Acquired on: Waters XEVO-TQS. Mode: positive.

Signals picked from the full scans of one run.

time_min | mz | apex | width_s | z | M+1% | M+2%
22.29 | 209.792 | 4.3e6 | 73 | - | - | -
22.34 | 295.257 | 5.3e6 | 44 | - | - | -
22.34 | 209.728 | 4.7e6 | 22 | - | - | -
22.34 | 153.134 | 4.5e6 | 38 | - | - | -
22.34 | 208.704 | 4.2e6 | 16 | - | - | -
22.39 | 274.708 | 4.8e6 | 127 | - | - | -
22.39 | 165.298 | 4.7e6 | 51 | - | - | -
22.39 | 211.969 | 4.6e6 | 35 | - | - | -
22.39 | 195.004 | 4.2e6 | 22 | - | - | -
22.39 | 313.182 | 4.1e6 | 16 | - | - | -
22.39 | 253.069 | 4.0e6 | 19 | - | - | -
22.45 | 346.278 | 6.4e6 | 392 | - | - | -
22.45 | 201.790 | 5.1e6 | 32 | - | - | -
22.45 | 246.411 | 4.4e6 | 63 | - | - | -
22.50 | 114.208 | 6.5e6 | 54 | - | - | -
22.50 | 201.854 | 4.9e6 | 79 | - | - | -
22.50 | 211.329 | 3.8e6 | 32 | - | - | -
22.55 | 228.230 | 5.0e6 | 44 | - | - | -
22.55 | 246.476 | 4.9e6 | 41 | - | - | -
22.55 | 346.342 | 4.3e6 | 85 | - | - | -
22.61 | 332.643 | 5.6e6 | 41 | - | - | -
22.61 | 207.296 | 5.0e6 | 38 | - | - | -
22.61 | 224.069 | 4.6e6 | 47 | - | - | -
22.61 | 223.813 | 4.0e6 | 28 | - | - | -
22.61 | 118.113 | 3.5e6 | 25 | - | - | -
22.66 | 275.284 | 6.3e6 | 82 | - | - | -
22.66 | 278.613 | 5.7e6 | 47 | - | - | -
22.66 | 212.033 | 4.8e6 | 79 | - | - | -
22.66 | 200.189 | 4.6e6 | 66 | - | - | -
22.66 | 202.302 | 4.6e6 | 35 | - | - | -
22.66 | 201.022 | 4.3e6 | 32 | - | - | -
22.66 | 337.252 | 3.9e6 | 41 | - | - | -
22.66 | 274.644 | 3.7e6 | 16 | - | - | -
22.71 | 224.773 | 4.7e6 | 19 | - | - | -
22.71 | 185.336 | 4.2e6 | 32 | - | - | -
22.76 | 222.724 | 4.5e6 | 35 | - | - | -
22.76 | 295.065 | 4.4e6 | 51 | - | - | -
22.76 | 294.873 | 3.9e6 | 25 | - | - | -
22.82 | 121.634 | 6.0e6 | 272 | - | - | -
22.82 | 304.284 | 5.0e6 | 19 | - | - | -
22.87 | 195.132 | 4.9e6 | 28 | - | - | -
22.87 | 295.193 | 4.6e6 | 60 | - | - | -
22.92 | 207.808 | 5.4e6 | 44 | - | - | -
22.92 | 279.381 | 4.9e6 | 184 | - | - | -
22.92 | 138.728 | 4.8e6 | 57 | - | - | -
22.92 | 226.694 | 4.3e6 | 32 | - | - | -
22.97 | 150.445 | 5.3e6 | 44 | - | - | -
22.97 | 207.872 | 5.1e6 | 32 | - | - | -
22.97 | 313.054 | 5.0e6 | 82 | - | - | -
22.97 | 190.906 | 4.5e6 | 32 | - | - | -
22.97 | 126.244 | 4.5e6 | 22 | - | - | -
23.03 | 149.612 | 6.0e6 | 25 | - | - | -
23.03 | 224.837 | 5.4e6 | 73 | - | - | -
23.03 | 227.782 | 5.0e6 | 51 | - | - | -
23.03 | 209.280 | 5.0e6 | 60 | - | - | -
23.03 | 142.058 | 4.8e6 | 44 | - | - | -
23.03 | 170.868 | 3.9e6 | 22 | - | - | -
23.03 | 201.086 | 3.6e6 | 28 | - | - | -
23.08 | 227.846 | 5.2e6 | 142 | - | - | -
23.08 | 345.702 | 5.0e6 | 51 | - | - | -
23.08 | 155.374 | 4.4e6 | 32 | - | - | -
23.08 | 184.312 | 4.1e6 | 57 | - | - | -
23.08 | 191.098 | 3.9e6 | 19 | - | - | -
23.13 | 222.788 | 5.6e6 | 25 | - | - | -
23.13 | 163.313 | 5.3e6 | 54 | - | - | -
23.19 | 183.224 | 6.3e6 | 335 | - | - | -
23.19 | 223.941 | 5.1e6 | 60 | - | - | -
23.24 | 182.584 | 6.0e6 | 25 | - | - | -
23.24 | 126.052 | 5.3e6 | 85 | - | - | -
23.24 | 251.661 | 5.0e6 | 73 | - | - | -
23.24 | 126.116 | 4.8e6 | 180 | - | - | -
23.24 | 212.097 | 4.8e6 | 25 | - | - | -
23.24 | 166.578 | 4.5e6 | 47 | - | - | -
23.24 | 304.028 | 4.1e6 | 25 | - | - | -
23.24 | 146.603 | 4.0e6 | 22 | - | - | -
23.29 | 168.307 | 5.9e6 | 82 | - | - | -
23.29 | 211.969 | 5.0e6 | 38 | - | - | -
23.29 | 127.076 | 5.0e6 | 28 | - | - | -
23.29 | 147.179 | 4.6e6 | 22 | - | - | -
23.34 | 199.869 | 5.6e6 | 25 | - | - | -
23.34 | 164.658 | 4.8e6 | 47 | - | - | -
23.34 | 138.792 | 4.6e6 | 85 | - | - | -
23.40 | 228.294 | 5.1e6 | 44 | - | - | -
23.40 | 202.302 | 4.7e6 | 54 | - | - | -
23.40 | 337.188 | 4.7e6 | 22 | - | - | -
23.40 | 248.396 | 4.2e6 | 16 | - | - | -
23.40 | 304.092 | 3.9e6 | 19 | - | - | -
23.45 | 201.918 | 5.4e6 | 22 | - | - | -
23.45 | 124.643 | 5.2e6 | 152 | - | - | -
23.45 | 212.033 | 4.8e6 | 47 | - | - | -
23.55 | 126.244 | 5.0e6 | 25 | - | - | -
23.55 | 142.122 | 4.9e6 | 44 | - | - | -
23.55 | 119.970 | 4.7e6 | 19 | - | - | -
23.55 | 125.924 | 4.4e6 | 32 | - | - | -
23.61 | 331.747 | 5.6e6 | 57 | - | - | -
23.61 | 164.722 | 5.3e6 | 101 | - | - | -
23.61 | 181.495 | 5.1e6 | 38 | - | - | -
23.61 | 279.381 | 4.7e6 | 19 | - | - | -
23.61 | 226.758 | 4.6e6 | 104 | - | - | -
23.61 | 206.591 | 4.5e6 | 16 | - | - | -
23.61 | 294.873 | 4.1e6 | 22 | - | - | -
23.66 | 147.244 | 6.1e6 | 66 | - | - | -
23.66 | 242.698 | 5.3e6 | 184 | - | - | -
23.66 | 274.708 | 4.8e6 | 28 | - | - | -
23.71 | 182.520 | 5.8e6 | 35 | - | - | -
23.71 | 157.615 | 5.2e6 | 51 | - | - | -
23.71 | 195.196 | 4.9e6 | 63 | - | - | -
23.71 | 345.702 | 4.9e6 | 19 | - | - | -
23.71 | 195.004 | 4.1e6 | 22 | - | - | -
23.77 | 125.988 | 5.1e6 | 47 | - | - | -
23.82 | 125.860 | 5.2e6 | 28 | - | - | -
23.82 | 155.374 | 4.5e6 | 63 | - | - | -
23.82 | 139.177 | 4.5e6 | 19 | - | - | -
23.82 | 209.728 | 4.1e6 | 35 | - | - | -
23.87 | 149.612 | 5.8e6 | 28 | - | - | -
23.87 | 224.005 | 5.5e6 | 108 | - | - | -
23.87 | 194.940 | 5.3e6 | 47 | - | - | -
23.87 | 278.613 | 4.8e6 | 73 | - | - | -
23.87 | 163.313 | 4.7e6 | 16 | - | - | -
23.87 | 180.535 | 4.6e6 | 38 | - | - | -
23.92 | 138.857 | 5.3e6 | 32 | - | - | -
23.92 | 312.926 | 4.9e6 | 32 | - | - | -
24.03 | 313.118 | 5.8e6 | 16 | - | - | -
24.03 | 313.182 | 5.5e6 | 25 | - | - | -
24.03 | 199.869 | 5.1e6 | 19 | - | - | -
24.08 | 274.772 | 5.3e6 | 25 | - | - | -
24.13 | 209.792 | 5.5e6 | 66 | - | - | -
24.13 | 209.664 | 4.8e6 | 22 | - | - | -
24.13 | 200.829 | 4.2e6 | 28 | - | - | -
24.19 | 201.790 | 5.8e6 | 28 | - | - | -
24.19 | 224.197 | 5.1e6 | 70 | - | - | -
24.24 | 199.997 | 6.2e6 | 85 | - | - | -
24.24 | 183.544 | 4.8e6 | 54 | - | - | -
24.24 | 195.132 | 4.7e6 | 32 | - | - | -
24.24 | 185.785 | 4.5e6 | 16 | - | - | -
24.29 | 312.990 | 6.1e6 | 41 | - | - | -
24.29 | 222.660 | 6.0e6 | 54 | - | - | -
24.29 | 295.065 | 4.4e6 | 28 | - | - | -
24.35 | 226.758 | 6.3e6 | 28 | - | - | -
24.35 | 295.129 | 4.9e6 | 32 | - | - | -
24.45 | 139.177 | 4.9e6 | 22 | - | - | -
24.50 | 163.313 | 7.1e6 | 35 | - | - | -
24.50 | 149.292 | 6.6e6 | 446 | - | - | -
24.50 | 81.235 | 5.7e6 | 32 | - | - | -
24.50 | 124.643 | 5.3e6 | 38 | - | - | -
24.50 | 164.401 | 4.9e6 | 25 | - | - | -
24.50 | 223.813 | 4.8e6 | 28 | - | - | -
24.61 | 345.830 | 6.8e6 | 456 | - | - | -
24.61 | 141.994 | 5.3e6 | 57 | - | - | -
24.61 | 146.603 | 5.1e6 | 57 | - | - | -
24.66 | 228.294 | 5.6e6 | 35 | - | - | -
